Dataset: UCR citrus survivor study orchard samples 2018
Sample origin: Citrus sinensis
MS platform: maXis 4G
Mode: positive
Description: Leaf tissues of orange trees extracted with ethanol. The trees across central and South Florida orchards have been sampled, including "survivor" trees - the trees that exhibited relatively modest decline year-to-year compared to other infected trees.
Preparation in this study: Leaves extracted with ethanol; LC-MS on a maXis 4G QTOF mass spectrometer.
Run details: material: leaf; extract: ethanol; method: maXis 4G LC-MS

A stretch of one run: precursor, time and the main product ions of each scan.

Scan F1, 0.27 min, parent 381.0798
116.0705 52
117.0729 3
176.0723 2
220.0952 2
241.1551 2
381.0805 100

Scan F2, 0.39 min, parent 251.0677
99.0443 4
142.0572 3
154.9589 3
157.0161 3
159.0374 4
179.0424 4
183.0015 3
188.0542 4
201.0100 3
208.9802 3
229.0929 4
242.9964 4
248.0862 3
251.0686 100

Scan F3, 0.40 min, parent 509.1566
136.0617 6
177.0533 4
229.0858 5
245.1156 4
251.0680 45
252.0692 6
259.0973 5
265.0809 4
268.1057 4
269.0750 12
281.0787 100
282.0825 12
289.0951 7
299.0883 24

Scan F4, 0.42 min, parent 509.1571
132.1026 3
136.0611 6
177.0531 5
182.0845 4
229.0820 5
251.0689 49
252.0761 7
265.0844 6
268.1089 5
269.0759 8
281.0786 100
282.0807 19
289.0908 9
299.0886 22

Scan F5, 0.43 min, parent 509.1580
136.0618 8
177.0540 7
229.0861 7
251.0689 48
252.0716 9
261.1033 4
265.0837 7
269.0776 10
281.0794 100
282.0792 24
283.0850 5
289.0927 8
299.0879 22
300.0920 5

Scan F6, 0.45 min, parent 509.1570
113.0354 6
136.0615 11
229.0849 6
251.0688 46
252.0727 10
259.0962 6
267.0983 7
268.1046 9
269.0795 7
281.0789 100
282.0799 16
289.0865 15
299.0878 19
300.0925 6

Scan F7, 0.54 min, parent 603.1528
81.0311 5
125.0574 6
127.0359 5
203.0519 11
243.1719 6
259.0947 4
289.0890 100
290.0923 11
291.0946 5
327.1587 11
337.0563 4
345.2408 15
346.2441 6
349.1398 9

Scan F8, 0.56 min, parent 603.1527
81.0305 7
127.0359 4
203.0519 16
243.1726 3
289.0899 100
290.0937 14
291.0941 4
327.1588 6
337.0548 3
345.2414 19
346.2488 4
349.1418 7

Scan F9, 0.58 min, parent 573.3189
81.0309 20
125.0565 12
185.0097 7
243.1711 35
244.1768 16
291.0697 8
305.0616 21
311.0700 8
327.1618 27
328.1611 12
345.2401 100
346.2389 22
349.1392 58
571.1537 11

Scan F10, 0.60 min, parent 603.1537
127.0373 4
185.0435 5
203.0529 14
243.1704 3
289.0894 100
290.0926 18
291.0959 3
327.1609 7
337.0529 4
345.2401 13
349.1417 7

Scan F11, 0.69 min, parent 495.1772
145.0283 3
229.0859 12
251.0677 45
252.0777 6
259.0396 5
265.0839 100
266.0894 18
267.0463 5
267.1000 59
268.1037 9
269.0761 6
285.1087 4
327.1565 8
369.0979 3

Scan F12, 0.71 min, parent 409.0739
97.0037 8
120.0797 23
150.0878 10
159.0356 10
166.0869 16
177.0577 19
181.0839 15
199.0383 20
215.0235 8
229.0850 21
233.0282 36
245.1163 15
407.1507 35
409.0771 100

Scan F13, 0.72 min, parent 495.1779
105.0337 4
166.0869 5
229.0893 12
251.0692 40
252.0711 7
265.0837 100
266.0852 15
267.1009 41
268.1024 13
269.0792 15
285.1079 5
286.1170 4
327.1568 11
328.1642 4

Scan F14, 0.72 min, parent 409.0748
120.0799 66
145.0283 41
166.0852 62
177.0544 75
181.0855 18
189.0586 22
199.0356 67
229.0858 19
233.0241 39
236.9844 21
305.0536 18
363.1339 22
407.1503 95
409.0735 100

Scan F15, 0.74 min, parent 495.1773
120.0826 5
177.0541 3
229.0894 8
251.0679 29
265.0843 100
266.0853 12
267.0388 6
267.0993 39
268.1039 10
269.0783 10
270.0842 4
285.1058 3
327.1678 4

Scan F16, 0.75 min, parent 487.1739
120.0814 3
166.0873 5
189.0548 4
227.0724 4
229.0492 5
229.0864 22
230.0895 3
243.1005 9
245.1187 7
259.0963 100
260.1003 15

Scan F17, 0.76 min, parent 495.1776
177.0525 5
246.1162 7
251.0690 52
252.0711 13
259.0965 4
265.0838 100
266.0869 22
267.0990 51
268.1062 6
269.0754 13
285.1092 10
310.9816 5
327.1600 14
328.1650 5

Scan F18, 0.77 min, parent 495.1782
120.0820 3
229.0918 4
251.0672 38
252.0729 6
265.0837 100
266.0897 10
267.0987 47
268.1002 7
269.0795 14
285.1127 8
327.1592 4

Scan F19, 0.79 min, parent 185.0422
105.0242 14
128.0628 20
129.0619 14
141.9563 15
142.0880 14
142.9601 21
152.0292 25
159.9707 18
161.0355 25
170.0424 67
174.9689 14
179.0458 17
182.0489 17
185.0447 100

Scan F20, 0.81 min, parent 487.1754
166.0869 4
189.0535 7
227.0716 3
229.0499 7
229.0861 24
230.0865 5
243.1020 10
245.1170 4
259.0961 100
260.1011 17

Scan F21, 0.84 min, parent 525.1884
145.0254 12
177.0550 31
229.0859 15
259.0934 10
265.0832 100
266.0886 12
267.0527 6
267.1007 39
268.1000 10
281.0809 45
282.0811 10
299.0883 15
309.0965 7
411.1293 9

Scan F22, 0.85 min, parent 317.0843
77.0409 7
101.0244 4
105.0329 100
106.0373 17
123.0409 4
124.0447 3
129.0156 5
147.0321 6
155.0350 4
259.0986 4
297.0638 7
315.0641 4
315.0991 5
317.0826 25

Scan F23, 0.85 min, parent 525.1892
151.1122 11
175.0351 9
177.0539 31
229.0857 12
261.0942 9
265.0833 100
266.0843 32
267.0398 14
267.0982 48
281.0769 81
282.0793 11
287.1125 12
297.0673 10
299.0940 10

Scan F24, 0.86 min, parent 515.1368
189.0552 8
205.0495 5
217.0462 5
227.0687 7
229.0525 8
230.0519 5
243.1024 7
245.1205 6
259.0965 100
260.0990 14
289.0906 18
353.0812 5
513.1575 11
515.1375 8

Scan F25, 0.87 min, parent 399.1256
145.0302 18
152.1070 15
155.0287 13
163.0625 11
177.0551 69
219.0513 10
229.0856 17
239.0280 16
260.1276 11
342.0533 10
377.0288 12
386.1070 28
397.0740 71
399.1253 100

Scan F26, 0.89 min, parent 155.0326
75.0377 4
81.0312 4
111.0425 15
112.0755 5
113.9637 7
114.0514 6
136.9994 4
137.0238 100
138.0220 3
155.0318 78

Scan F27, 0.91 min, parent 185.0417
97.9648 11
125.9855 11
141.0698 14
141.9574 8
143.0254 12
143.9608 13
155.0741 12
161.0363 29
162.0368 9
163.9403 11
164.0314 9
165.9380 10
179.0468 23
185.0411 100

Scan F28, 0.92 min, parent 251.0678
88.0379 2
105.0314 2
115.0700 3
123.1221 3
130.0881 1
144.0508 1
173.0642 2
174.9709 2
177.0591 2
195.0604 3
196.0689 2
210.0795 2
229.0902 4
251.0689 100

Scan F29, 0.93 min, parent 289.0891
127.0367 25
159.0437 7
175.0397 7
213.0529 5
229.0865 100
230.0919 5
243.0480 9
248.0686 6
251.0338 5
251.0694 57
257.0641 12
266.0697 33
269.0764 12
289.0884 48

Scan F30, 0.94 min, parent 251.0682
97.0274 3
102.0318 3
102.0561 2
105.0330 4
111.0075 2
128.0385 2
133.1046 2
136.0694 2
156.9833 2
177.1302 2
186.0033 3
231.0029 2
244.9793 2
251.0702 100

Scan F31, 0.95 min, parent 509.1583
177.0535 3
185.0416 5
227.0928 4
251.0676 55
252.0691 6
265.0817 5
269.0805 10
281.0786 100
282.0813 12
283.0847 4
299.0891 23
300.0979 3
345.2407 3

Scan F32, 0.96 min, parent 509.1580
251.0686 44
252.0718 7
265.0851 9
269.0787 8
281.0789 100
282.0817 15
299.0897 18

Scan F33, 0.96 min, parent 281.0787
85.0270 5
85.1014 8
132.0901 5
145.0467 6
152.0151 5
176.1998 5
194.0449 5
200.9996 6
203.0605 5
218.9620 6
221.1102 6
227.0024 7
275.0549 6
281.0804 100

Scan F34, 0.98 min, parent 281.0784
84.0815 6
91.0563 5
101.0602 13
103.9570 5
105.0346 10
132.1062 5
136.0574 4
149.0658 5
152.0585 5
185.0587 5
263.0672 4
265.0629 5
271.0585 5
281.0810 100

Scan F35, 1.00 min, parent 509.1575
169.0484 4
177.0522 5
185.0412 5
229.0877 3
251.0689 52
252.0687 7
265.0805 5
269.0760 11
281.0786 100
282.0784 10
283.0828 4
299.0879 17
300.0880 5
345.2428 4

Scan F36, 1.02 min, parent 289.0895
127.0381 24
213.0538 12
229.0869 100
230.0956 11
231.0533 12
243.0496 11
251.0685 71
259.0960 8
266.0699 12
269.0806 17
275.0775 15
276.0798 11
285.0064 9
289.0900 29

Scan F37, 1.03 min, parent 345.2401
81.0315 50
86.0955 8
116.0696 11
125.0559 37
143.0678 11
147.1160 9
163.1462 13
177.0541 9
229.0834 12
243.1718 100
244.1735 15
259.0987 10
327.1654 11
345.2419 56

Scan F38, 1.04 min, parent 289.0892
85.0276 9
99.0430 8
105.0337 7
127.0382 16
158.9960 8
229.0863 100
230.0900 20
243.0457 11
251.0698 43
266.0706 8
269.0800 20
275.0757 41
287.1094 13
289.0851 36

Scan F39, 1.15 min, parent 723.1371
127.0379 6
145.0275 6
177.0528 17
178.0577 7
199.0360 10
233.0267 19
337.0519 25
338.0584 5
375.0953 6
397.0708 8
407.1533 100
408.1557 17
409.0740 58
410.0748 14

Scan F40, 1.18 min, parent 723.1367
127.0380 16
145.0315 19
177.0550 72
199.0392 30
229.0893 13
233.0273 13
265.0812 18
337.0521 35
373.1077 13
375.0857 16
401.1084 11
407.1535 16
409.0764 100
410.0795 15

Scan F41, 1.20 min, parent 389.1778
117.0332 5
145.0278 30
146.0316 3
149.0586 5
177.0547 100
178.0579 14
179.0621 3
387.0876 3
387.1602 9
389.1784 39

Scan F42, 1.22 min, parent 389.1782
117.0329 4
145.0278 27
149.0580 5
177.0546 100
178.0584 9
387.1644 10
389.1781 25

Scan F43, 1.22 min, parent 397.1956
175.0641 11
177.0522 13
189.0784 7
190.0854 26
234.0764 88
234.1118 100
235.0805 16
235.1153 14
289.1550 5
307.1659 8
361.1704 6
379.1898 14
395.1522 5
395.1977 6

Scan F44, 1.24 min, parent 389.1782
117.0331 7
145.0280 30
149.0586 7
177.0544 100
178.0577 13
387.1614 5
389.1773 21

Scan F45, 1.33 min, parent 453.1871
136.0382 9
151.1071 4
154.0508 8
160.0754 23
162.0557 4
205.1318 9
208.0996 4
213.0486 6
214.0632 6
229.0861 100
230.0896 4
272.1241 4
280.0839 7
453.1903 80

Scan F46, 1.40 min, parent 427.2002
121.0282 19
127.0374 12
145.0264 28
163.0736 13
177.0552 76
205.0866 15
264.1210 19
265.1461 50
268.0844 12
343.1642 30
409.2030 19
425.0705 19
425.1053 17
427.2007 100

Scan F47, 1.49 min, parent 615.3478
145.0281 15
177.0539 75
178.0574 11
248.1264 5
265.1548 100
266.1583 16

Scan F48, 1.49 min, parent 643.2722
145.0285 14
149.0595 3
177.0544 83
178.0571 7
248.1263 4
259.0978 8
265.1547 100
266.1580 17
267.1561 4
297.0589 5

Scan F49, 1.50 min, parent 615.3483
145.0276 15
177.0540 81
178.0581 10
229.0853 4
248.1261 6
265.1549 100
266.1582 16

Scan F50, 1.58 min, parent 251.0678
97.0278 9
105.0329 16
106.0244 13
107.0458 11
109.0280 12
131.0168 10
145.0295 11
160.0793 17
177.0548 37
217.0706 21
219.8304 10
232.0982 23
238.0464 9
251.0699 100

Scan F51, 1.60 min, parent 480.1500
93.0698 6
97.0641 8
133.0483 8
151.0387 7
153.1262 8
171.1373 11
177.0558 8
189.1490 21
232.0970 29
234.1123 16
251.0678 100
252.0707 24
269.0777 19
480.1540 33

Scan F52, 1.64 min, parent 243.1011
86.0952 8
127.0389 6
128.0629 6
131.0492 33
159.0425 11
173.0594 15
175.0387 5
177.0538 13
187.0396 19
189.0547 60
201.0571 18
203.0706 8
213.0590 6
243.1021 100

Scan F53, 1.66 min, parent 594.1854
147.0437 6
175.0388 21
176.0421 4
177.0540 4
207.0654 100
208.0688 13
351.1082 4
369.1189 18
370.1223 5
594.1815 3

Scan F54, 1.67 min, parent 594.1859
147.0450 7
175.0384 15
177.0537 6
207.0653 100
208.0694 13
313.0699 3
345.1298 3
349.1407 5
351.1088 4
367.1340 5
369.1166 22
370.1154 3
594.1890 4

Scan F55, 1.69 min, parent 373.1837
107.0449 1
121.0984 1
133.0596 1
145.0289 2
159.1180 1
175.1458 1
177.0553 8
178.0590 1
197.1229 1
231.0522 1
248.1277 3
313.1252 1
371.1631 10
373.1841 100

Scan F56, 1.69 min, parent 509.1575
145.0324 4
177.0544 8
207.0670 6
229.0881 6
251.0680 39
252.0749 10
265.0850 5
267.1081 5
269.0782 6
281.0794 100
282.0811 16
299.0880 16
506.2295 41
507.2357 21

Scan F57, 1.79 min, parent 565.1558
177.0532 44
181.0482 32
207.0639 35
229.0839 75
258.0868 22
283.0591 43
291.0338 48
309.0691 27
313.0682 100
337.0738 22
433.1094 88
546.2671 27
563.2728 24
565.1579 97

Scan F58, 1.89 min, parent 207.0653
91.0539 12
118.0637 5
119.0477 25
120.0819 38
121.0839 7
133.0607 6
147.0427 28
148.0488 5
164.0425 5
175.0405 84
176.0436 6
179.0751 10
188.0730 4
207.0656 100

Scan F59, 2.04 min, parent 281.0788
86.0959 52
87.0990 15
120.0816 31
124.9905 11
163.1105 12
166.0847 13
177.0544 10
193.0494 25
194.0545 15
201.0073 12
236.0431 10
237.0322 15
262.0649 12
281.0777 100

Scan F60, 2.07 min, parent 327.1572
183.0802 4
213.0527 5
217.0502 5
239.0701 24
241.0489 9
253.0831 6
255.0663 9
259.0989 8
269.1147 4
271.0986 20
272.1020 4
285.1113 18
297.1137 16
327.1570 100

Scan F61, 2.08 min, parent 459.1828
133.1002 7
175.0389 4
175.1490 8
177.0556 7
211.1294 5
229.0860 100
230.0880 10
231.0923 5
265.1561 11
373.1848 9
415.1930 29
457.1740 12
457.2397 12
459.1827 69

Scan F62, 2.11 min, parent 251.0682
95.0857 11
117.0658 10
131.0858 11
144.0562 11
145.0288 11
145.0599 14
162.0990 10
170.0759 11
178.0679 11
195.0612 10
205.0840 14
233.1171 17
249.1174 16
251.0681 100

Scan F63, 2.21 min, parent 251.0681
81.0700 13
128.0452 13
130.0757 10
145.0287 9
158.0702 8
178.0489 10
187.0730 10
188.0753 9
195.0697 10
217.1197 8
229.2327 11
233.1113 12
249.1160 17
251.0697 100

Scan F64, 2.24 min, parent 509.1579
121.0647 16
145.0486 11
177.0538 16
181.0490 11
207.0640 19
208.0685 18
251.0677 62
252.0712 11
258.1149 11
281.0800 100
282.0826 24
289.0545 19
299.0869 21
506.2153 12

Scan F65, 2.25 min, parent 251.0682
124.9886 8
157.0015 7
172.0368 7
177.0839 6
201.0101 7
210.0468 7
217.0504 7
217.1245 7
219.0253 10
232.0669 7
235.1336 12
244.1006 8
249.1080 9
251.0694 100

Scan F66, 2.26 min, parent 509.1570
145.0497 8
177.0555 9
251.0675 68
252.0730 13
269.0773 14
281.0777 100
282.0835 19
289.0540 10
299.0866 18
300.0934 10
312.2549 9
330.2655 9
347.0764 11
348.2733 12

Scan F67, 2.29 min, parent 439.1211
116.0687 2
127.0370 4
151.0391 5
152.0426 2
152.0723 2
169.0951 2
173.1541 4
271.0403 2
335.0685 4
353.0849 50
354.0874 10
407.0602 2
437.1465 2
439.1199 100

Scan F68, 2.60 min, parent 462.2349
136.0761 91
147.0442 69
207.0657 50
298.1438 100
313.0708 72
314.0764 38
335.1691 35
343.0822 90
363.1662 30
391.1947 42
434.2350 42
445.1106 49
460.2046 39
462.2369 67

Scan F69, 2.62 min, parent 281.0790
119.0480 9
132.0219 7
143.0682 6
147.0420 23
151.0296 7
175.0380 12
188.1395 6
207.0662 34
216.0333 6
234.0633 6
271.1429 8
278.7287 6
279.2326 7
281.0814 100

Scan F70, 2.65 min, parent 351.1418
105.0690 5
109.0270 5
119.0493 5
127.0007 32
167.0785 5
175.0384 9
207.0655 21
230.0950 5
247.1311 100
248.1318 17
265.1438 14
296.0755 8
349.1406 18
351.1444 91

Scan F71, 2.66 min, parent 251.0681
85.0297 9
113.0602 4
121.1030 9
135.1174 5
136.1092 8
136.1281 5
149.0308 4
158.9335 6
161.0828 5
170.9954 8
173.0069 4
182.0668 4
235.1698 6
251.0688 100

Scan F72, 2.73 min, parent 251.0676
86.0315 11
114.0907 12
127.0387 10
136.1113 10
148.1205 11
166.0473 13
171.1239 14
174.0686 14
182.1182 10
204.0770 11
218.0392 10
229.0880 12
249.1172 11
251.0642 100

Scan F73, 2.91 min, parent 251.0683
98.9958 5
115.0573 5
135.1196 4
139.1115 4
158.9918 4
177.0537 4
177.0887 5
181.1067 4
194.0829 5
195.0788 5
219.0206 6
224.1364 5
235.1724 4
251.0690 100

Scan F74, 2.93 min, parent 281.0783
83.0855 10
94.0723 11
137.0569 10
145.0243 11
150.1069 11
191.1055 10
234.1973 10
239.0922 41
248.0897 15
250.7594 13
260.2401 13
267.0536 15
279.2295 17
281.0807 100

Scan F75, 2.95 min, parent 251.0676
145.0230 10
161.0942 10
162.0291 11
165.0554 10
166.0880 10
177.0575 7
187.1503 8
189.0053 9
193.0910 10
205.1047 9
209.0774 8
215.0857 7
219.0141 7
251.0655 100

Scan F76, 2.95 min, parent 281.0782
145.0469 10
149.0233 16
169.0664 10
173.0101 14
185.2248 10
192.0747 10
221.0791 10
228.0647 24
239.0876 21
240.0940 23
241.1040 10
256.0584 14
267.0491 18
281.0749 100

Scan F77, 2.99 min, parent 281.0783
98.9698 7
115.0737 7
121.0648 8
131.0677 8
173.0108 8
188.0785 7
189.0183 7
203.0242 8
222.1317 8
223.1191 11
228.0634 10
239.0935 13
261.0617 9
281.0825 100

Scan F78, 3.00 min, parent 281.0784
93.0691 13
107.0953 11
114.0781 10
157.0629 10
162.0510 11
191.0722 10
205.0459 11
210.9901 13
224.7721 10
228.9975 12
264.0894 12
279.0750 10
279.1600 10
281.0823 100

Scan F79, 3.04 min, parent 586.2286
120.0788 11
147.0441 15
174.0901 16
175.0389 33
177.0546 18
200.1056 13
207.0650 63
218.1172 61
219.1191 11
327.1560 22
336.1436 11
380.1718 100
381.1751 26
586.2307 91

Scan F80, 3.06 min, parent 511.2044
177.0527 7
191.0822 11
207.0664 7
251.0686 30
269.0771 7
281.0790 53
299.0896 11
307.1277 10
348.1097 9
389.1670 7
451.1662 8
494.1783 100
495.1804 28
496.1849 7

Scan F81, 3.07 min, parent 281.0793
85.0288 6
95.0868 6
121.0656 8
121.1026 11
135.0789 8
164.0748 7
165.1533 6
175.0388 7
221.0792 7
235.1672 8
236.0759 6
256.0535 7
279.1315 7
281.0801 100

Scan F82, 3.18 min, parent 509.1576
165.0902 14
177.0551 34
207.0652 35
251.0680 60
265.0884 16
269.0768 16
281.0803 100
282.0842 19
299.0893 31
318.0601 36
319.0663 12
333.0829 28
348.1085 94
349.1076 17

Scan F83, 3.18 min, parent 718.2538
137.0598 55
151.0382 50
167.0697 37
175.0396 34
177.0556 69
181.0520 30
191.0708 85
192.0758 31
207.0655 54
209.0831 100
263.0890 62
273.1450 51
387.1480 96
417.1598 61

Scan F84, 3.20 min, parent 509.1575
145.0296 7
165.0892 10
175.0410 11
177.0558 13
178.0569 7
207.0661 16
251.0684 52
252.0715 7
269.0805 11
281.0808 100
282.0845 8
299.0898 14
337.0601 11
348.1058 11

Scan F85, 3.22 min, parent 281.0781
107.0466 6
173.1035 6
180.0529 6
192.9815 5
200.1148 9
219.1318 5
247.0734 6
250.1024 6
252.0724 6
257.0301 8
257.1360 7
258.0791 6
272.1462 8
281.0797 100

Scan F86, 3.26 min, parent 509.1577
121.0639 8
137.0604 7
177.0484 11
242.1212 10
251.0691 61
252.0641 13
269.0742 11
281.0788 100
282.0767 19
299.0908 13
308.1639 11
333.0827 14
348.1057 41
507.2213 8

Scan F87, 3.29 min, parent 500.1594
86.0055 15
131.0482 7
173.0857 12
206.0633 100
207.0669 18
234.0584 21
252.0697 23
259.0980 32
260.1027 8
378.1050 22
379.1036 7
396.1102 46
397.1136 8
500.1592 57

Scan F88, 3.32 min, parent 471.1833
149.0215 8
175.0380 11
177.0538 20
189.0572 10
229.0864 54
245.1161 26
271.1339 17
289.1511 8
367.1331 10
383.1331 26
385.1465 66
386.1530 17
469.1688 14
471.1846 100

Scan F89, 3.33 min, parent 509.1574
145.0261 16
149.0216 5
177.0537 48
199.0386 12
251.0671 53
252.0757 7
265.0859 8
269.0728 6
281.0785 100
282.0816 18
289.0514 12
299.0876 17
337.0548 11
507.2167 37

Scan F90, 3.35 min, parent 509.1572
135.0805 8
145.0287 10
163.0770 9
177.0542 26
247.1341 18
251.0673 55
265.0828 9
269.0798 14
281.0792 100
282.0829 18
289.0591 11
299.0895 35
337.0485 20
507.2182 42

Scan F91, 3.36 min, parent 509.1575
135.0796 10
177.0583 13
247.1319 11
251.0689 51
258.1135 33
265.0861 13
269.0758 10
281.0796 100
282.0825 17
315.0724 17
333.0839 41
348.1080 79
349.1123 16
507.2181 23
